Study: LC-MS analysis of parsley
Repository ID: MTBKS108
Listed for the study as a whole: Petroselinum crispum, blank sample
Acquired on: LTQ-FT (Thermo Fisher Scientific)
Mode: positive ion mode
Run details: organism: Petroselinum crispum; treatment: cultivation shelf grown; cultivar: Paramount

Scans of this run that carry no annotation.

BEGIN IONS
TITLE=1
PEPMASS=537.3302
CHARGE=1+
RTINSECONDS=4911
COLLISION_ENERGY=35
403.329 999
518.807 741
519.504 592
520.140 232
493.406 231
491.242 222
184.048 193
502.472 170
501.469 143
368.973 140
513.806 134
437.148 132
478.517 126
463.661 123
314.935 120
375.426 117
435.307 115
363.729 114
449.284 111
269.198 111
323.197 104
479.528 102
407.450 101
328.916 98
288.954 85
425.876 84
525.748 82
503.562 82
347.092 79
387.109 79
447.971 77
470.162 76
337.417 75
390.395 73
195.982 73
280.215 73
END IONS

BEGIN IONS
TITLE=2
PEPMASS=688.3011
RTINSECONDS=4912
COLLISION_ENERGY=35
503.442 999
601.329 83
670.393 59
227.157 49
669.523 48
412.218 38
END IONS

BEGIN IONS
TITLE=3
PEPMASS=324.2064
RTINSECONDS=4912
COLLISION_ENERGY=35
268.165 999
212.058 36
END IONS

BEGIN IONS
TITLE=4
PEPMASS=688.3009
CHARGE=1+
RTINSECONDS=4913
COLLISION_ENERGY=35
503.425 999
601.258 96
669.853 63
227.129 60
670.487 54
359.163 45
412.297 37
END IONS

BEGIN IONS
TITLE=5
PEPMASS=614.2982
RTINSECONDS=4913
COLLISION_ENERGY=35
595.591 999
596.355 681
549.469 499
425.416 424
453.770 363
567.742 356
481.734 332
258.976 300
531.248 294
597.392 288
581.345 280
577.141 248
493.001 234
578.434 229
598.517 201
354.800 188
504.693 180
395.113 178
410.224 172
512.565 168
459.546 159
428.218 158
585.448 156
440.081 154
513.488 153
489.666 152
449.165 136
457.891 136
427.173 135
436.271 128
580.030 123
353.309 123
371.216 118
553.421 116
196.953 115
563.514 114
END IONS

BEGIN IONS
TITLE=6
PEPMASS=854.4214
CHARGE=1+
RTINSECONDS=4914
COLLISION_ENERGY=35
836.574 999
693.566 305
725.479 264
547.406 240
779.470 184
707.517 147
835.872 141
724.785 103
675.756 67
708.482 55
810.822 38
825.183 36
822.235 36
769.087 34
END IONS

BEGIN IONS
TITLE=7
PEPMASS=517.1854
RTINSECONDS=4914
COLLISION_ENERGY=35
323.219 999
291.214 413
499.540 239
498.500 161
161.091 86
351.115 41
442.138 34
375.202 33
507.923 32
431.063 32
481.358 30
END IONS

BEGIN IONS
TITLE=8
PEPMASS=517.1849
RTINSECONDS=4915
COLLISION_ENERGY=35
323.164 999
291.222 437
498.468 176
499.518 143
161.112 58
199.163 43
458.192 38
480.001 31
END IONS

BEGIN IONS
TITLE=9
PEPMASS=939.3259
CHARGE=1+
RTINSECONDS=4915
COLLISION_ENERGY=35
921.562 999
920.578 734
631.546 614
563.362 507
841.626 500
662.334 496
689.470 431
791.423 405
824.449 398
869.678 394
850.372 390
851.697 377
809.575 363
904.835 352
792.550 347
799.807 326
524.002 322
540.260 308
323.138 293
370.090 262
573.160 247
551.654 234
640.827 234
864.373 231
803.193 219
807.707 212
722.771 201
908.250 198
823.450 188
463.449 182
902.760 179
721.689 176
714.107 176
725.522 176
856.256 176
582.470 170
END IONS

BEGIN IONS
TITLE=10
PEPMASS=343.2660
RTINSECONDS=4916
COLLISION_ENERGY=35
325.302 999
307.373 68
326.206 57
END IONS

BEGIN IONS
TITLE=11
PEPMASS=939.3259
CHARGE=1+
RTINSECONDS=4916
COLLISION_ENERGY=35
922.568 999
736.338 556
730.305 483
792.645 467
743.523 452
800.919 424
921.506 423
880.075 391
898.649 371
662.948 370
820.398 370
628.605 351
904.636 346
811.765 334
819.569 317
422.301 305
621.380 300
843.390 295
783.248 270
907.688 260
581.350 237
563.573 229
703.404 212
660.858 208
598.387 202
913.055 198
542.851 189
806.605 186
623.492 185
594.787 183
791.555 176
889.869 172
877.380 172
652.472 171
897.955 168
745.838 165
END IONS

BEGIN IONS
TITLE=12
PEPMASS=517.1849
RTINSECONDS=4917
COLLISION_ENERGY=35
323.206 999
291.199 387
499.409 98
498.458 92
160.951 56
END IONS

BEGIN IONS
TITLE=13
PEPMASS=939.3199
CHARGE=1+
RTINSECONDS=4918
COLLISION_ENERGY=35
921.043 999
902.614 898
800.193 772
813.574 491
919.907 402
631.639 398
809.460 365
724.987 351
751.477 294
319.150 270
547.126 263
777.729 251
632.549 251
661.930 241
801.578 232
888.337 193
750.402 192
542.192 180
680.145 169
490.344 168
622.316 167
880.167 154
792.679 154
769.133 150
893.025 149
810.379 147
693.923 145
665.387 144
425.183 138
845.398 132
525.328 128
663.270 126
615.639 125
656.481 122
578.083 117
602.670 113
END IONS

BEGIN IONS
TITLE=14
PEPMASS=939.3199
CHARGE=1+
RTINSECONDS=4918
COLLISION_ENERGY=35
921.773 999
895.852 441
810.496 400
916.745 380
896.953 367
681.300 330
445.047 311
598.193 306
693.056 248
589.325 220
901.567 220
908.011 218
894.145 213
922.555 193
800.663 182
520.257 180
567.424 173
437.286 169
865.600 168
789.434 166
633.610 157
811.445 147
605.650 141
845.841 135
806.488 123
751.804 119
849.971 115
677.250 114
692.279 111
725.543 109
615.762 105
396.690 104
636.429 103
680.549 103
472.251 101
793.954 97
END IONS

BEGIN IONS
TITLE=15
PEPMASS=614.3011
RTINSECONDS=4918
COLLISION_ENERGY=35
595.377 999
596.470 669
583.765 402
553.256 387
453.823 368
549.520 326
597.155 270
578.451 267
581.566 263
557.936 255
539.271 242
428.389 235
582.290 232
590.705 223
598.365 219
577.290 195
483.261 192
604.345 153
367.303 152
443.339 150
555.521 144
371.444 142
524.523 134
554.581 134
440.838 126
525.427 126
526.397 124
335.171 122
480.372 117
546.247 114
505.244 111
447.252 105
239.225 105
351.279 104
572.423 103
287.810 103
END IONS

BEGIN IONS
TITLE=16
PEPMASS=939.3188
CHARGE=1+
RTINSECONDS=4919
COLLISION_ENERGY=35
920.582 999
791.657 502
809.920 481
800.292 472
857.628 448
792.560 443
662.183 411
542.398 393
631.673 392
921.433 271
581.610 252
716.724 198
637.352 189
513.782 176
629.700 161
922.226 160
863.669 150
894.749 135
564.267 132
648.282 128
783.586 127
922.831 125
602.066 124
703.290 122
591.385 122
438.408 119
596.667 117
864.700 116
837.762 109
904.485 108
368.042 105
524.387 104
504.818 99
543.152 96
819.499 94
888.471 93
END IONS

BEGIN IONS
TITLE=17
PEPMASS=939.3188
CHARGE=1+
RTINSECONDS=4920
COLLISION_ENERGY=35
921.610 999
922.767 558
792.323 506
663.105 469
632.758 453
524.997 331
811.802 330
904.639 278
895.714 247
793.699 234
525.812 230
804.672 227
595.524 221
702.982 215
537.543 214
797.063 205
893.455 202
845.612 178
655.620 175
604.494 168
361.354 167
903.549 160
598.443 159
741.375 150
307.144 146
923.723 141
418.438 140
802.315 140
914.144 140
495.452 137
682.343 137
820.800 135
833.505 132
611.602 129
773.674 121
606.360 114
END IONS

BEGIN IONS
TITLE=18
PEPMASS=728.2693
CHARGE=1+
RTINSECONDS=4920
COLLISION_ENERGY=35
709.466 999
695.668 372
710.379 319
683.348 261
485.466 235
681.260 217
503.149 200
665.551 199
667.383 191
705.572 173
678.587 168
630.753 162
653.346 156
718.828 150
654.314 141
575.015 134
647.899 133
682.349 132
509.489 120
589.379 119
313.372 118
433.728 116
542.673 114
397.291 113
514.772 108
287.200 106
553.393 106
470.409 105
669.532 104
540.332 92
609.753 92
387.342 90
393.373 90
699.616 89
668.608 85
268.224 84
END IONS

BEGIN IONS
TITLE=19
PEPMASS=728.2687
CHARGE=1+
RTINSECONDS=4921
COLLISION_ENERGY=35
709.494 999
567.369 628
710.352 578
559.708 330
681.552 295
473.409 246
693.823 240
653.219 235
651.711 225
711.559 225
503.415 210
542.592 200
684.606 199
499.306 193
581.253 170
522.018 166
599.558 156
683.070 155
353.750 150
485.307 149
691.478 149
610.239 142
265.157 136
639.694 130
496.299 120
527.204 117
628.127 114
465.251 113
587.356 108
695.497 108
245.086 98
269.939 98
343.144 96
259.249 95
537.637 95
411.154 94
END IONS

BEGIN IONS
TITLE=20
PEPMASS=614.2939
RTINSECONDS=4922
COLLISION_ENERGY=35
595.348 999
582.304 431
596.554 381
595.953 344
552.834 302
548.980 266
394.841 253
558.235 244
578.687 233
597.263 232
527.590 221
581.419 220
567.404 208
480.326 205
482.393 191
557.574 189
329.368 181
448.461 174
568.435 170
510.621 165
577.182 161
565.753 159
457.153 153
570.616 150
265.244 135
309.335 134
459.421 128
584.493 124
389.298 120
398.122 119
605.107 114
350.944 113
415.099 112
515.353 111
540.255 111
425.265 110
END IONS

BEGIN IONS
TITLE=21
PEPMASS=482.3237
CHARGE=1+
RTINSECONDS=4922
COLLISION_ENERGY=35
464.444 999
184.012 306
END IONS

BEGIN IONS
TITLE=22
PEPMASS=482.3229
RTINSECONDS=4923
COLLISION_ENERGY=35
464.415 999
184.119 322
END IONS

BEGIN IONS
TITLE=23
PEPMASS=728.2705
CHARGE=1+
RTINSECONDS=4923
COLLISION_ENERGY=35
709.408 999
710.463 976
503.412 644
566.476 450
695.549 426
502.267 380
539.330 329
486.384 328
683.795 320
711.704 291
601.388 290
704.977 290
667.940 268
700.643 244
489.057 231
504.264 228
666.962 217
668.714 216
527.553 214
558.667 207
660.589 207
465.191 200
556.282 196
485.342 183
600.385 182
467.415 170
469.669 167
640.820 165
638.925 161
542.837 155
674.690 150
339.303 146
687.772 145
355.762 145
568.510 143
550.539 140
END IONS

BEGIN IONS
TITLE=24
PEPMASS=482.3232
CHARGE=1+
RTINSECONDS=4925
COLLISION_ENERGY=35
464.518 999
184.103 370
463.898 101
END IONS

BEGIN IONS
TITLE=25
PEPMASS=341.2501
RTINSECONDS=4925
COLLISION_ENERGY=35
323.270 999
135.019 39
121.071 31
END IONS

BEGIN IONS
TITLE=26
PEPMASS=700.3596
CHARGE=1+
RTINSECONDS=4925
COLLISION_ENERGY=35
571.358 999
625.521 250
553.471 101
393.455 72
682.841 67
409.252 63
425.258 53
681.839 45
468.394 45
427.499 39
END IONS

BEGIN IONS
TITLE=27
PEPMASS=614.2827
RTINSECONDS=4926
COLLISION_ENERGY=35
595.394 999
596.516 507
568.869 356
582.158 315
578.388 296
585.796 261
597.384 247
483.557 238
522.145 231
555.553 229
558.620 206
517.503 205
283.197 183
552.614 166
547.514 143
531.139 142
564.170 136
570.273 132
604.275 127
549.312 116
177.069 114
370.048 111
493.192 108
567.780 106
231.143 106
501.447 97
510.421 95
507.412 94
584.013 91
337.801 91
311.259 91
430.344 90
471.420 89
259.188 89
297.165 88
582.759 88
END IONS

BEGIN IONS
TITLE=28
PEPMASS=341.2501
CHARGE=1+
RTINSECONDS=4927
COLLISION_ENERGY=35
323.254 999
247.276 51
135.138 40
121.002 37
END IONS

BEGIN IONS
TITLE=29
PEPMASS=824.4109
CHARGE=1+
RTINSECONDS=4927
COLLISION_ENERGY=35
806.456 999
788.547 340
805.703 310
308.267 191
731.566 141
453.513 134
695.510 134
677.612 116
744.256 112
669.663 102
694.795 98
650.460 97
641.604 84
481.523 77
668.370 71
713.535 71
609.679 70
644.319 64
533.428 63
493.300 61
454.299 56
574.641 55
566.535 49
582.251 45
516.326 44
233.217 43
498.715 42
760.465 42
431.255 42
417.328 41
499.539 40
467.275 40
399.092 40
515.335 40
762.753 39
490.378 38
END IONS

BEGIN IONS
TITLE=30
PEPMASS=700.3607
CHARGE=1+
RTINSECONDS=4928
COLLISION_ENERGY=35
571.492 999
625.525 274
553.345 153
570.807 92
682.440 76
468.340 70
425.280 59
393.331 53
409.188 49
339.334 34
END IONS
